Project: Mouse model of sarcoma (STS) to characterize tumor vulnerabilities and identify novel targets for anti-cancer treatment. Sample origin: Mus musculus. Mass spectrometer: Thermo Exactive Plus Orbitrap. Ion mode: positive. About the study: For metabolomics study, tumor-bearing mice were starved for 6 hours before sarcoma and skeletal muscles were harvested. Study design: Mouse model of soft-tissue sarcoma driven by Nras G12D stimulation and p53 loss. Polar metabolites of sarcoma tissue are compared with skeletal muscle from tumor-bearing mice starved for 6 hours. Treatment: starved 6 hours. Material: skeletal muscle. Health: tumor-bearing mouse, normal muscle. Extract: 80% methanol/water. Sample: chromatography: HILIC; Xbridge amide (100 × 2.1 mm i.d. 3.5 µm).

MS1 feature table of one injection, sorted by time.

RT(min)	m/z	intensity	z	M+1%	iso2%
7.90	190.144	2.6e5	-	-	-
7.90	247.094	2.4e5	-	-	-
7.90	191.066	2.4e5	-	-	-
7.90	104.071	1.9e5	-	-	-
7.90	104.113	1.8e5	-	-	-
7.90	136.931	1.4e5	-	-	-
7.90	275.025	1.2e5	-	-	-
7.90	158.030	1.2e5	-	-	-
7.90	298.985	1.2e5	-	-	-
7.90	404.026	1.1e5	-	-	-
7.90	256.030	1.1e5	-	-	-
7.90	273.157	1.1e5	-	-	-
7.90	193.028	1.0e5	-	-	-
7.90	396.961	7.4e4	-	-	-
7.90	309.095	7.4e4	-	-	-
7.90	79.021	7.1e4	-	-	-
7.90	213.016	6.3e4	-	-	-
7.90	361.079	6.2e4	-	-	-
7.90	220.961	5.4e4	-	-	-
7.90	70.064	5.1e4	-	-	-
7.90	450.019	4.9e4	-	-	-
7.92	529.973	2.7e5	-	-	-
7.92	231.170	1.6e5	-	-	-
7.92	138.049	1.0e5	-	-	-
7.92	72.081	9.8e4	-	-	-
7.92	170.071	7.8e4	-	-	-
7.92	70.065	6.0e4	-	-	-
7.92	208.133	6.0e4	-	-	-
7.92	125.107	2.8e4	-	-	-
7.92	206.067	2.4e4	-	-	-
7.94	348.134	4.5e5	-	-	-
7.94	191.103	2.5e5	-	-	-
7.94	166.054	2.2e5	-	-	-
7.94	429.088	1.8e5	-	-	-
7.94	654.073	1.5e5	-	-	-
7.94	132.138	1.4e5	-	-	-
7.94	119.090	1.4e5	-	-	-
7.94	171.077	1.2e5	-	-	-
7.94	205.119	1.1e5	-	-	-
7.94	189.124	1.0e5	-	-	-
7.94	86.096	8.1e4	-	-	-
7.94	447.347	7.3e4	-	-	-
7.94	241.011	6.6e4	-	-	-
7.94	261.102	5.5e4	-	-	-
7.94	71.065	2.5e4	-	-	-
7.94	527.052	2.4e4	-	-	-
7.96	331.093	3.3e5	-	-	-
7.96	259.108	3.2e5	-	-	-
7.96	229.067	3.2e5	-	-	-
7.96	252.145	3.1e5	1	10	-
7.96	315.115	2.8e5	-	-	-
7.96	185.024	2.7e5	-	-	-
7.96	152.032	2.7e5	-	-	-
7.96	127.098	2.4e5	-	-	-
7.96	296.066	2.2e5	-	-	-
7.96	574.107	1.9e5	-	-	-
7.96	88.058	1.9e5	-	-	-
7.96	210.073	1.8e5	-	-	-
7.96	226.050	1.7e5	-	-	-
7.96	111.092	1.4e5	-	-	-
7.96	187.108	1.3e5	-	-	-
7.96	112.039	1.3e5	-	-	-
7.96	283.001	1.2e5	-	-	-
7.96	676.041	1.2e5	-	-	-
7.96	85.041	1.1e5	-	-	-
7.96	429.072	1.1e5	-	-	-
7.96	334.118	1.0e5	-	-	-
7.96	477.162	9.6e4	-	-	-
7.96	535.165	9.1e4	-	-	-
7.96	95.013	9.1e4	-	-	-
7.96	606.157	6.5e4	-	-	-
7.96	540.122	6.0e4	-	-	-
7.96	218.114	3.0e4	-	-	-
7.96	85.076	2.8e4	-	-	-
7.96	417.150	2.5e4	-	-	-
7.98	151.048	4.7e5	-	-	-
7.98	88.039	4.2e5	-	-	-
7.98	131.047	4.1e5	-	-	-
7.98	291.130	3.8e5	1	9	-
7.98	100.112	3.4e5	-	-	-
7.98	185.033	2.1e5	-	-	-
7.98	293.146	1.9e5	-	-	-
7.98	173.092	1.2e5	-	-	-
7.98	267.023	1.1e5	-	-	-
7.98	116.107	8.3e4	-	-	-
7.98	100.076	7.5e4	-	-	-
7.98	231.065	6.8e4	-	-	-
7.98	317.112	3.4e4	-	-	-
7.99	99.092	3.1e5	-	-	-
7.99	190.119	2.2e5	-	-	-
7.99	130.068	9.7e4	-	-	-
7.99	191.041	6.4e4	-	-	-
7.99	85.052	5.8e4	-	-	-
8.01	130.098	3.1e5	-	-	-
8.01	161.130	3.1e5	-	-	-
8.01	385.129	1.9e5	-	-	-
8.01	87.044	1.7e5	-	-	-
8.01	369.213	1.6e5	-	-	-
8.01	173.021	1.3e5	-	-	-
8.01	402.056	9.9e4	-	-	-
8.01	220.071	5.6e4	-	-	-
8.03	198.053	4.0e5	-	-	-
8.03	389.132	3.9e5	1	8	-
8.03	87.055	3.2e5	-	-	-
8.03	174.149	2.7e5	-	-	-
8.03	238.045	2.3e5	-	-	-
8.03	116.034	1.8e5	-	-	-
8.03	155.043	1.1e5	-	-	-
8.03	371.037	8.7e4	-	-	-
8.03	393.091	8.4e4	-	-	-
8.03	761.588	6.3e4	-	-	-
8.03	222.001	5.5e4	-	-	-
8.03	313.144	5.2e4	-	-	-
8.05	114.055	3.7e5	-	-	-
8.05	70.065	2.9e5	-	-	-
8.05	177.101	2.6e5	-	-	-
8.05	181.029	1.6e5	-	-	-
8.05	141.066	1.4e5	-	-	-
8.05	524.151	1.3e5	-	-	-
8.05	307.173	1.3e5	-	-	-
8.05	239.099	1.0e5	-	-	-
8.05	159.865	1.0e5	-	-	-
8.05	136.022	9.8e4	-	-	-
8.05	187.001	8.6e4	-	-	-
8.07	142.035	4.8e5	-	-	-
8.07	116.071	4.3e5	-	-	-
8.07	86.060	1.8e5	-	-	-
8.07	125.025	1.5e5	-	-	-
8.07	214.059	1.4e5	-	-	-
8.07	277.212	1.4e5	-	-	-
8.07	123.042	1.3e5	-	-	-
8.07	164.092	1.1e5	-	-	-
8.07	351.199	1.1e5	-	-	-
8.07	158.093	8.8e4	-	-	-
8.07	164.008	8.0e4	-	-	-
8.07	214.050	5.5e4	-	-	-
8.07	74.024	2.7e4	-	-	-
8.09	325.113	4.0e5	1	14	-
8.09	183.086	1.8e5	-	-	-
8.09	149.024	1.8e5	-	-	-
8.09	177.958	1.3e5	-	-	-
8.09	179.991	1.1e5	-	-	-
8.09	203.007	8.6e4	-	-	-
8.09	90.526	2.6e4	-	-	-
8.11	160.115	2.3e5	-	-	-
8.11	160.066	2.2e5	-	-	-
8.11	401.215	2.0e5	-	-	-
8.11	365.106	1.6e5	-	-	-
8.11	435.161	1.4e5	-	-	-
8.11	163.060	1.2e5	-	-	-
8.11	342.139	8.8e4	-	-	-
8.11	128.018	4.5e4	-	-	-
8.11	111.044	2.1e4	-	-	-
8.13	136.931	1.2e5	-	-	-
8.13	82.014	1.1e5	-	-	-
8.13	335.064	6.6e4	-	-	-
8.13	386.240	4.7e4	-	-	-
8.13	218.125	4.6e4	-	-	-
8.13	296.145	3.9e4	-	-	-
8.15	358.594	1.1e5	-	-	-
8.15	716.181	5.7e4	-	-	-
8.15	104.104	4.5e4	-	-	-
8.15	253.092	3.9e4	-	-	-
8.15	102.968	3.7e4	-	-	-
8.15	364.066	3.4e4	-	-	-
8.18	190.119	2.0e5	-	-	-
8.18	834.601	5.8e4	-	-	-
8.18	141.006	4.8e4	-	-	-
8.18	129.066	4.1e4	-	-	-
8.18	213.124	4.0e4	-	-	-
8.18	171.006	3.3e4	-	-	-
8.18	116.107	2.7e4	-	-	-
8.18	148.004	2.7e4	-	-	-
8.18	221.020	2.6e4	-	-	-
8.18	351.060	2.5e4	-	-	-
8.20	133.074	4.7e5	-	-	-
8.20	174.088	4.0e5	1	8	-
8.20	204.123	2.7e5	1	11	-
8.20	198.097	2.6e5	-	-	-
8.20	263.062	2.3e5	-	-	-
8.20	279.039	2.2e5	-	-	-
8.20	84.081	2.0e5	-	-	-
8.20	247.094	1.8e5	-	-	-
8.20	329.159	1.8e5	-	-	-
8.20	134.081	1.8e5	-	-	-
8.20	252.144	1.5e5	1	11	-
8.20	244.067	1.3e5	-	-	-
8.20	83.060	1.3e5	-	-	-
8.20	157.074	1.1e5	-	-	-
8.20	249.156	1.0e5	-	-	-
8.20	146.093	9.4e4	-	-	-
8.20	263.147	8.9e4	-	-	-
8.20	301.017	7.4e4	-	-	-
8.20	260.045	7.4e4	-	-	-
8.20	122.081	5.5e4	-	-	-
8.20	172.072	4.5e4	-	-	-
8.20	279.160	4.1e4	-	-	-
8.20	243.074	4.1e4	-	-	-
8.20	316.995	4.1e4	-	-	-
8.20	298.993	3.9e4	-	-	-
8.20	134.084	3.9e4	-	-	-
8.20	315.167	3.6e4	-	-	-
8.20	118.098	3.3e4	-	-	-
8.20	240.096	3.3e4	-	-	-
8.20	343.161	3.1e4	-	-	-
8.20	111.068	2.9e4	-	-	-
8.20	208.170	2.9e4	-	-	-
8.20	399.347	2.9e4	-	-	-
8.20	178.036	2.9e4	-	-	-
8.20	166.055	2.8e4	-	-	-
8.20	298.097	2.8e4	-	-	-
8.20	189.087	2.7e4	-	-	-
8.20	370.118	2.6e4	-	-	-
8.20	325.044	2.5e4	-	-	-
8.20	758.569	2.4e4	-	-	-
8.20	305.001	1.9e4	-	-	-
8.22	229.119	2.3e5	-	-	-
8.22	178.059	1.7e5	-	-	-
8.22	180.087	9.0e4	-	-	-
8.22	288.204	8.6e4	-	-	-
8.22	228.232	6.5e4	-	-	-
8.22	118.069	6.1e4	-	-	-
8.22	184.065	5.7e4	-	-	-
8.22	157.098	5.5e4	-	-	-
8.22	310.177	4.8e4	-	-	-
8.22	102.066	4.8e4	-	-	-
8.22	286.140	4.6e4	-	-	-
8.22	450.019	3.9e4	-	-	-
8.22	370.053	3.9e4	-	-	-
8.22	288.119	2.9e4	-	-	-
8.22	138.055	2.5e4	-	-	-
8.22	72.055	2.1e4	-	-	-
8.24	299.172	3.8e5	1	13	-
8.24	266.124	1.1e5	-	-	-
8.24	249.064	6.0e4	-	-	-
8.24	117.102	5.3e4	-	-	-
8.24	143.039	5.0e4	-	-	-
8.24	141.084	4.5e4	-	-	-
8.24	150.089	4.3e4	-	-	-
8.24	198.986	2.5e4	-	-	-
8.24	156.042	2.4e4	-	-	-
8.24	177.007	2.1e4	-	-	-
8.24	118.123	2.0e4	-	-	-
8.24	115.063	2.0e4	-	-	-
8.24	87.079	2.0e4	-	-	-
8.26	132.084	1.0e5	-	-	-
8.26	292.083	8.1e4	-	-	-
8.26	88.022	3.5e4	-	-	-
8.26	257.125	3.4e4	-	-	-
8.26	158.072	1.9e4	-	-	-
8.26	218.984	1.9e4	-	-	-
8.28	206.056	2.6e5	-	-	-
8.28	309.130	2.0e5	1	12	-
8.28	152.048	1.2e5	-	-	-
8.28	252.108	8.7e4	-	-	-
8.28	259.104	8.5e4	-	-	-
8.28	327.009	5.7e4	-	-	-
8.28	574.320	5.0e4	-	-	-
8.28	301.151	4.5e4	-	-	-
8.28	204.087	4.5e4	-	-	-
8.28	161.980	4.1e4	-	-	-
8.28	119.019	3.6e4	-	-	-
8.28	392.288	3.5e4	-	-	-
8.28	192.160	3.4e4	-	-	-
8.28	306.243	3.2e4	-	-	-
8.28	174.058	3.2e4	-	-	-
8.28	96.044	2.9e4	-	-	-
8.28	365.174	2.7e4	-	-	-
8.28	197.104	2.5e4	-	-	-
8.28	126.055	2.5e4	-	-	-
8.28	156.086	2.2e4	-	-	-
8.28	85.065	1.9e4	-	-	-
8.28	174.128	1.9e4	-	-	-
8.30	127.098	3.6e5	1	7	-
8.30	158.013	3.1e5	-	-	-
8.30	116.986	1.7e5	-	-	-
8.30	435.161	1.7e5	-	-	-
8.30	86.097	1.0e5	-	-	-
8.30	120.102	9.6e4	-	-	-
8.30	184.090	9.3e4	-	-	-
8.30	304.162	8.1e4	-	-	-
8.30	160.046	6.7e4	-	-	-
8.30	100.024	6.7e4	-	-	-
8.30	142.948	6.3e4	-	-	-
8.30	128.082	6.0e4	-	-	-
8.30	90.091	4.9e4	-	-	-
8.30	195.968	4.8e4	-	-	-
8.30	97.991	4.7e4	-	-	-
8.30	140.069	4.1e4	-	-	-
8.30	155.974	3.9e4	-	-	-
8.30	145.077	3.6e4	-	-	-
8.30	154.942	3.5e4	-	-	-
8.30	104.992	3.4e4	-	-	-
8.30	165.114	3.2e4	-	-	-
8.30	85.076	3.1e4	-	-	-
8.30	354.285	2.6e4	-	-	-
8.30	89.079	2.6e4	-	-	-
8.30	262.051	2.4e4	-	-	-
8.30	371.316	2.4e4	-	-	-
8.30	149.056	2.4e4	-	-	-
8.30	74.071	2.1e4	-	-	-
8.30	158.997	2.1e4	-	-	-
8.30	103.006	2.0e4	-	-	-
8.30	97.040	2.0e4	-	-	-
8.30	143.995	1.9e4	-	-	-
8.32	351.159	5.1e5	-	-	-
8.32	126.091	1.4e5	-	-	-
8.32	282.119	8.9e4	-	-	-
8.32	195.121	7.8e4	-	-	-
8.32	116.082	7.0e4	-	-	-
8.32	127.123	6.9e4	-	-	-
8.32	315.143	5.7e4	-	-	-
8.32	589.299	5.5e4	-	-	-
8.32	145.134	4.4e4	-	-	-
8.32	154.045	3.9e4	-	-	-
8.32	185.071	3.4e4	-	-	-
8.32	273.120	3.3e4	-	-	-
8.32	243.177	2.8e4	-	-	-
8.32	349.100	2.4e4	-	-	-
8.32	115.095	2.2e4	-	-	-
8.35	95.060	2.4e5	-	-	-
8.35	93.045	1.8e5	-	-	-
8.35	125.108	6.4e4	-	-	-
8.35	222.029	4.9e4	-	-	-
8.35	189.135	4.7e4	-	-	-
8.35	158.081	4.6e4	-	-	-
8.35	125.000	3.4e4	-	-	-
8.36	164.082	4.8e5	-	-	-
8.36	180.077	3.8e5	-	-	-
8.36	475.203	2.9e5	-	-	-
8.36	114.061	2.6e5	-	-	-
8.36	238.100	1.8e5	-	-	-
8.36	138.066	1.5e5	-	-	-
8.36	143.118	1.5e5	-	-	-
8.36	111.055	6.0e4	-	-	-
8.38	96.067	5.0e5	-	-	-
8.38	83.060	3.5e5	-	-	-
8.38	245.106	3.2e5	-	-	-
8.38	424.196	3.2e5	-	-	-
8.38	152.082	2.7e5	-	-	-
8.38	489.220	2.4e5	-	-	-
8.38	82.052	1.7e5	-	-	-
8.38	81.044	1.2e5	-	-	-
8.38	82.998	9.7e4	-	-	-
8.38	128.045	8.2e4	-	-	-
8.38	94.052	3.6e4	-	-	-
8.38	72.043	2.6e4	-	-	-
8.40	95.061	4.6e5	1	14	-
8.40	253.096	3.2e5	-	-	-
8.40	121.567	2.2e5	-	-	-
8.40	97.076	1.5e5	-	-	-
8.40	166.098	1.3e5	-	-	-
8.40	192.077	1.0e5	-	-	-
8.40	161.572	4.6e4	-	-	-
8.40	72.044	3.8e4	-	-	-
8.42	260.103	5.2e5	2	19	-
8.42	503.236	4.3e5	1	28	-
8.42	194.093	3.8e5	-	-	-
8.42	323.120	3.5e5	1	26	-
8.42	150.103	2.4e5	-	-	-
8.42	501.160	2.3e5	-	-	-
8.42	589.176	2.1e5	-	-	-
8.42	255.145	2.1e5	-	-	-
8.42	112.555	1.7e5	-	-	-
8.42	223.119	1.6e5	-	-	-
8.42	213.101	1.5e5	-	-	-
8.42	336.140	1.2e5	-	-	-
8.42	687.470	8.5e4	-	-	-
8.42	588.193	4.4e4	-	-	-
8.44	85.028	3.9e5	-	-	-
8.44	358.208	2.8e5	-	-	-
8.44	339.098	2.3e5	-	-	-
8.44	373.153	2.1e5	-	-	-
8.44	180.114	2.0e5	-	-	-
8.44	391.285	1.4e5	-	-	-
8.44	81.044	1.3e5	-	-	-
8.44	152.567	1.3e5	-	-	-
8.44	279.077	1.1e5	-	-	-
8.44	179.130	9.9e4	-	-	-
8.44	668.159	9.9e4	-	-	-
8.44	149.047	9.8e4	-	-	-
8.44	158.053	9.2e4	-	-	-
8.44	125.071	9.0e4	-	-	-
8.44	171.090	8.7e4	-	-	-
8.44	135.055	3.2e4	-	-	-
8.44	154.073	2.8e4	-	-	-
8.46	487.166	3.5e5	1	21	-
8.46	97.029	2.6e5	-	-	-
8.46	527.160	2.5e5	-	-	-
8.46	145.050	2.1e5	-	-	-
8.46	505.178	1.9e5	-	-	-
8.46	233.150	1.9e5	-	-	-
8.46	372.199	1.8e5	-	-	-
8.46	219.134	1.6e5	-	-	-
8.46	187.127	1.0e5	-	-	-
8.46	163.060	1.0e5	-	-	-
8.46	285.094	8.7e4	-	-	-
8.48	318.203	1.5e5	-	-	-
8.48	252.145	1.4e5	-	-	-
8.48	438.212	1.4e5	-	-	-
